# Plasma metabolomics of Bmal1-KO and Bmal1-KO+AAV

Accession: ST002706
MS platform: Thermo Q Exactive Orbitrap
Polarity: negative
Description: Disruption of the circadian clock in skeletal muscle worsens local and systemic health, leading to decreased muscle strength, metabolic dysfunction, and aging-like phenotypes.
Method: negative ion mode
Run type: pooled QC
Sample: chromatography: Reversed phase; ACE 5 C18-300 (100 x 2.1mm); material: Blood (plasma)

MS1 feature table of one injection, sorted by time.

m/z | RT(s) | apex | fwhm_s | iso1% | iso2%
290.947 | 37 | 2.4e4 | 2 | - | -
286.928 | 37 | 2.4e4 | 2 | - | -
156.955 | 37 | 2.3e4 | 3 | - | -
243.904 | 37 | 2.2e4 | 1 | - | -
114.988 | 37 | 1.7e5 | 3 | - | -
276.928 | 37 | 1.2e5 | 2 | - | -
510.836 | 37 | 1.2e5 | 2 | - | -
418.829 | 37 | 1.1e5 | 3 | - | -
350.925 | 37 | 9.1e4 | 3 | - | -
356.925 | 37 | 5.7e4 | 3 | - | -
328.933 | 37 | 4.9e4 | 2 | - | -
156.963 | 37 | 4.8e4 | 3 | - | -
155.977 | 37 | 4.7e4 | 3 | - | -
264.935 | 37 | 4.3e4 | 2 | - | -
376.882 | 37 | 3.8e4 | 3 | - | -
210.969 | 37 | 3.5e4 | 2 | - | -
276.913 | 37 | 3.0e4 | 3 | - | -
630.757 | 37 | 3.0e4 | 2 | - | -
348.886 | 37 | 2.9e4 | 1 | - | -
92.993 | 37 | 2.9e4 | 3 | - | -
316.888 | 37 | 2.8e4 | 2 | - | -
188.913 | 37 | 2.7e4 | 1 | - | -
199.002 | 37 | 2.6e4 | 2 | - | -
294.936 | 37 | 2.5e4 | 1 | - | -
388.913 | 37 | 2.4e4 | 1 | - | -
578.822 | 37 | 2.3e4 | 2 | - | -
594.790 | 37 | 2.3e4 | 2 | - | -
469.846 | 37 | 2.3e4 | 2 | - | -
191.946 | 37 | 2.2e4 | 3 | - | -
484.824 | 37 | 2.1e4 | 1 | - | -
222.936 | 37 | 2.1e4 | 3 | - | -
382.860 | 37 | 1.0e5 | 2 | - | -
450.845 | 37 | 7.9e4 | 2 | - | -
332.889 | 37 | 4.9e4 | 2 | - | -
408.874 | 37 | 4.1e4 | 3 | - | -
422.854 | 37 | 3.5e4 | 1 | - | -
86.975 | 37 | 2.9e4 | 2 | - | -
264.867 | 37 | 2.8e4 | 2 | - | -
640.795 | 37 | 2.8e4 | 1 | - | -
356.906 | 37 | 2.7e4 | 1 | - | -
258.934 | 37 | 2.6e4 | 2 | - | -
509.838 | 37 | 2.4e4 | 1 | - | -
336.858 | 37 | 2.4e4 | 2 | - | -
177.952 | 37 | 2.1e4 | 2 | - | -
144.923 | 37 | 1.8e4 | 5 | - | -
144.943 | 38 | 9.3e4 | 3 | - | -
128.975 | 38 | 8.4e4 | 3 | - | -
231.955 | 38 | 8.0e4 | 3 | - | -
92.007 | 38 | 7.8e4 | 9 | - | -
222.947 | 38 | 7.3e4 | 3 | - | -
148.949 | 38 | 6.5e4 | 4 | - | -
360.881 | 38 | 5.7e4 | 3 | - | -
274.903 | 38 | 5.6e4 | 3 | - | -
292.930 | 38 | 4.6e4 | 3 | - | -
240.911 | 38 | 4.4e4 | 3 | - | -
302.885 | 38 | 4.3e4 | 2 | - | -
93.007 | 38 | 4.2e4 | 9 | - | -
404.867 | 38 | 4.1e4 | 3 | - | -
147.939 | 38 | 3.3e4 | 2 | - | -
332.919 | 38 | 3.1e4 | 3 | - | -
118.966 | 38 | 2.8e4 | 3 | - | -
306.908 | 38 | 2.4e4 | 2 | - | -
232.902 | 38 | 2.3e4 | 2 | - | -
261.870 | 38 | 2.2e4 | 3 | - | -
270.913 | 38 | 1.4e5 | 3 | - | -
218.982 | 38 | 7.6e4 | 3 | - | -
138.963 | 38 | 5.3e4 | 3 | - | -
90.027 | 38 | 4.7e4 | 17 | - | -
232.951 | 38 | 4.6e4 | 3 | - | -
339.886 | 38 | 3.9e4 | 3 | - | -
96.988 | 38 | 3.0e4 | 3 | - | -
362.875 | 38 | 2.7e4 | 2 | - | -
115.989 | 38 | 2.2e4 | 3 | - | -
170.871 | 38 | 1.1e5 | 3 | - | -
188.933 | 38 | 9.9e4 | 3 | - | -
207.836 | 38 | 3.6e4 | 1 | - | -
354.901 | 38 | 3.2e4 | 3 | - | -
234.761 | 38 | 2.8e4 | 1 | - | -
205.839 | 38 | 2.8e4 | 2 | - | -
232.764 | 38 | 2.5e4 | 1 | - | -
149.937 | 38 | 2.4e4 | 2 | - | -
260.910 | 38 | 2.3e4 | 1 | - | -
337.887 | 38 | 2.3e4 | 3 | - | -
189.870 | 38 | 2.2e4 | 1 | - | -
182.859 | 38 | 1.9e4 | 2 | - | -
216.966 | 38 | 1.8e4 | 3 | - | -
201.932 | 38 | 1.7e5 | 2 | - | -
220.966 | 38 | 1.3e5 | 4 | - | -
136.910 | 38 | 8.6e4 | 4 | - | -
157.942 | 38 | 8.6e4 | 2 | - | -
172.868 | 38 | 6.4e4 | 4 | - | -
196.985 | 38 | 5.9e4 | 3 | - | -
128.878 | 38 | 5.7e4 | 3 | - | -
145.931 | 38 | 4.6e4 | 2 | - | -
197.902 | 38 | 4.1e4 | 4 | - | -
125.873 | 38 | 3.4e4 | 2 | - | -
225.897 | 38 | 3.3e4 | 3 | - | -
297.900 | 38 | 3.2e4 | 2 | - | -
138.907 | 38 | 3.1e4 | 3 | - | -
328.895 | 38 | 3.0e4 | 1 | - | -
